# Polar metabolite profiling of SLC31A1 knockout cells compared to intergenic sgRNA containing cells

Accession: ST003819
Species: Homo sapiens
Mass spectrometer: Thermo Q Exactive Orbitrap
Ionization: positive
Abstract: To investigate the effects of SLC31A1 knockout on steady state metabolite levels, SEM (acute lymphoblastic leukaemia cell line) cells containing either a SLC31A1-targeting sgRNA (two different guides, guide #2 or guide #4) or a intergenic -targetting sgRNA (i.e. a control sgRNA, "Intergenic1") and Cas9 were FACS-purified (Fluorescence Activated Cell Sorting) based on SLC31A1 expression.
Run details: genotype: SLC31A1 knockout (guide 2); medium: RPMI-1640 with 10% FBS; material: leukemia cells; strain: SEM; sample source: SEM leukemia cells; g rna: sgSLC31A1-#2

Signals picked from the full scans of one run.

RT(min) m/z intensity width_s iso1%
5.95 132.061 1.4e5 17 -
5.95 420.331 1.3e5 54 -
5.95 459.974 1.2e5 46 -
5.95 80.049 1.1e5 23 -
5.95 86.093 9.9e4 7 -
5.97 127.073 3.1e5 15 -
5.97 223.060 1.9e5 43 -
5.97 435.938 1.6e5 55 -
5.97 207.149 1.1e5 42 -
5.97 227.139 1.1e5 47 -
5.99 173.128 4.1e5 16 -
5.99 119.083 1.6e5 6 -
6.01 419.964 6.6e5 59 -
6.01 180.145 4.5e5 15 -
6.01 118.081 3.9e5 15 -
6.01 118.120 2.8e5 14 -
6.01 370.233 2.7e5 18 -
6.01 138.122 2.6e5 15 -
6.01 374.144 2.0e5 17 -
6.01 263.076 2.0e5 27 -
6.01 535.091 1.7e5 14 -
6.01 90.547 1.1e5 8 -
6.02 217.082 6.7e5 17 11
6.02 231.097 6.2e5 21 -
6.02 187.071 6.1e5 35 -
6.02 91.107 4.6e5 14 -
6.02 118.090 4.2e5 14 15
6.02 420.955 3.6e5 51 -
6.02 560.045 1.1e5 13 -
6.02 91.113 9.9e4 15 -
6.04 132.097 4.4e5 15 -
6.04 132.098 3.1e5 9 -
6.04 528.074 2.3e5 16 -
6.04 74.087 2.2e5 17 -
6.04 86.093 1.8e5 13 -
6.04 381.161 1.3e5 22 -
6.04 245.065 1.3e5 39 -
6.04 459.988 1.0e5 47 -
6.04 185.165 1.0e5 30 -
6.04 100.112 9.6e4 81 -
6.06 130.159 6.9e5 42 -
6.06 139.114 3.0e5 9 -
6.06 87.093 1.0e5 13 -
6.08 815.935 9.9e5 64 62
6.08 434.934 8.9e5 69 -
6.08 134.118 3.9e5 31 -
6.08 789.617 2.0e5 90 -
6.08 377.250 1.8e5 13 -
6.10 212.086 3.4e5 8 -
6.10 118.053 2.7e5 13 -
6.10 237.196 2.3e5 86 -
6.10 154.050 1.9e5 20 -
6.10 139.076 1.6e5 15 -
6.10 86.099 1.1e5 9 -
6.10 195.122 9.5e4 113 -
6.12 786.598 1.8e5 75 -
6.12 156.102 1.6e5 21 -
6.12 118.093 1.5e5 10 -
6.14 760.582 3.9e5 98 -
6.14 119.083 2.1e5 8 -
6.14 118.051 1.5e5 18 -
6.14 212.175 1.1e5 14 -
6.16 129.105 2.8e5 15 -
6.16 164.067 1.2e5 67 -
6.16 90.547 1.1e5 16 -
6.18 90.055 7.5e5 7 -
6.18 212.105 2.3e5 12 -
6.20 664.456 1.2e5 90 -
6.22 133.072 4.1e5 10 -
6.22 155.054 1.1e5 12 -
6.22 203.081 1.1e5 40 -
6.24 595.956 1.3e5 66 -
6.26 436.931 1.8e5 33 -
6.26 141.111 9.8e4 21 -
6.26 280.165 9.5e4 28 -
6.28 212.105 2.3e5 7 -
6.28 210.112 1.1e5 86 -
6.28 402.966 9.6e4 65 -
6.29 198.104 4.1e5 20 -
6.29 132.081 2.0e5 18 -
6.29 370.119 1.5e5 12 -
6.29 830.904 1.2e5 40 -
6.29 326.086 1.1e5 24 -
6.31 137.045 8.4e5 7 -
6.31 146.060 5.0e5 17 -
6.31 156.067 4.5e5 13 -
6.31 155.075 4.0e5 17 -
6.31 144.081 3.0e5 17 -
6.31 169.125 1.5e5 16 -
6.31 154.114 1.3e5 16 -
6.31 681.481 1.1e5 81 -
6.31 157.064 1.1e5 17 -
6.31 138.092 1.1e5 23 -
6.31 239.086 1.0e5 15 -
6.31 150.052 9.6e4 15 -
6.33 383.217 3.2e5 117 -
6.33 138.043 1.6e5 8 -
6.33 145.072 1.1e5 15 -
6.35 107.065 5.6e5 15 -
6.35 118.065 2.7e5 20 -
6.35 215.130 2.4e5 15 -
6.35 111.059 2.1e5 13 -
6.35 91.040 1.9e5 16 -
6.35 217.104 1.7e5 14 -
6.35 221.092 1.5e5 39 -
6.35 170.060 1.3e5 16 -
6.35 288.107 1.3e5 64 -
6.37 137.045 1.0e6 10 -
6.37 157.071 4.5e5 20 -
6.37 129.104 1.8e5 8 -
6.39 125.071 7.6e5 42 7
6.39 159.091 2.5e5 18 -
6.39 289.136 1.8e5 16 -
6.39 155.045 9.8e4 13 -
6.41 172.072 3.6e5 13 -
6.41 311.118 2.8e5 14 -
6.41 157.078 1.9e5 19 -
6.41 108.060 1.8e5 15 -
6.41 151.058 1.2e5 19 -
6.41 300.144 9.5e4 36 -
6.43 138.054 2.5e5 16 -
6.43 156.123 1.8e5 21 -
6.43 277.136 1.2e5 17 -
6.45 142.097 2.7e5 19 -
6.45 400.243 2.5e5 125 -
6.47 836.912 5.8e5 41 42
6.49 516.037 1.3e5 29 -
6.49 282.119 1.2e5 19 -
6.49 218.102 1.0e5 50 -
6.49 205.118 1.0e5 23 -
6.49 102.051 9.4e4 14 -
6.53 230.102 1.6e5 17 -
6.54 852.886 2.0e5 31 -
6.54 138.055 1.9e5 13 -
6.56 154.134 1.3e5 31 -
6.56 118.123 1.1e5 8 -
6.56 262.144 9.7e4 86 -
6.58 84.044 5.9e5 45 -
6.58 178.123 5.3e5 39 14
6.58 631.051 2.1e5 48 -
6.58 312.111 1.0e5 36 -
6.60 143.081 8.7e5 32 9
6.60 313.175 4.4e5 113 -
6.60 121.069 4.0e5 38 -
6.60 198.112 1.9e5 213 -
6.60 496.938 1.9e5 64 -
6.60 142.063 1.5e5 13 -
6.60 223.100 1.1e5 14 -
6.60 441.946 1.0e5 21 -
6.62 72.044 6.0e5 30 -
6.62 74.060 1.9e5 45 -
6.62 157.170 1.4e5 20 -
6.62 91.058 1.3e5 29 -
6.62 160.073 1.0e5 10 -
6.64 95.060 3.2e5 21 -
6.64 170.117 2.1e5 17 -
6.64 358.197 9.5e4 21 -
6.66 138.076 6.0e5 38 -
6.68 632.044 1.0e5 57 -
6.70 630.048 7.2e5 65 -
6.70 193.133 4.5e5 119 -
6.70 90.091 3.0e5 16 -
6.70 88.112 2.3e5 12 -
6.70 212.013 1.4e5 54 -
6.72 217.082 5.5e5 15 11
6.74 204.134 1.3e5 13 -
6.74 310.049 1.1e5 24 -
6.76 165.051 7.1e5 28 -
6.76 440.942 5.7e5 27 -
6.76 119.081 5.4e5 39 -
6.76 113.107 2.2e5 12 -
6.76 186.095 1.7e5 32 -
6.76 456.916 1.4e5 23 -
6.76 181.028 1.2e5 23 -
6.76 225.123 1.1e5 92 -
6.76 102.058 1.1e5 6 -
6.76 167.048 1.1e5 21 -
6.78 167.081 1.5e5 53 -
6.78 212.175 1.4e5 24 -
6.80 204.044 4.3e5 39 -
6.80 413.141 3.2e5 9 -
6.80 247.129 2.0e5 14 -
6.80 257.053 1.8e5 7 -
6.80 131.081 1.4e5 51 -
6.80 207.048 1.2e5 43 -
6.82 227.086 7.8e5 8 -
6.82 198.087 6.4e5 10 -
6.82 145.072 5.1e5 13 -
6.82 227.102 3.6e5 13 -
6.82 311.118 2.7e5 14 -
6.82 126.091 2.5e5 66 -
6.82 206.077 2.0e5 22 -
6.82 601.334 1.3e5 12 -
6.82 230.113 1.2e5 29 -
6.82 245.149 1.1e5 76 -
6.82 100.076 9.8e4 39 -
6.84 164.092 5.1e5 9 -
6.84 133.072 3.4e5 13 -
6.84 267.109 1.7e5 8 -
6.84 256.165 1.1e5 74 -
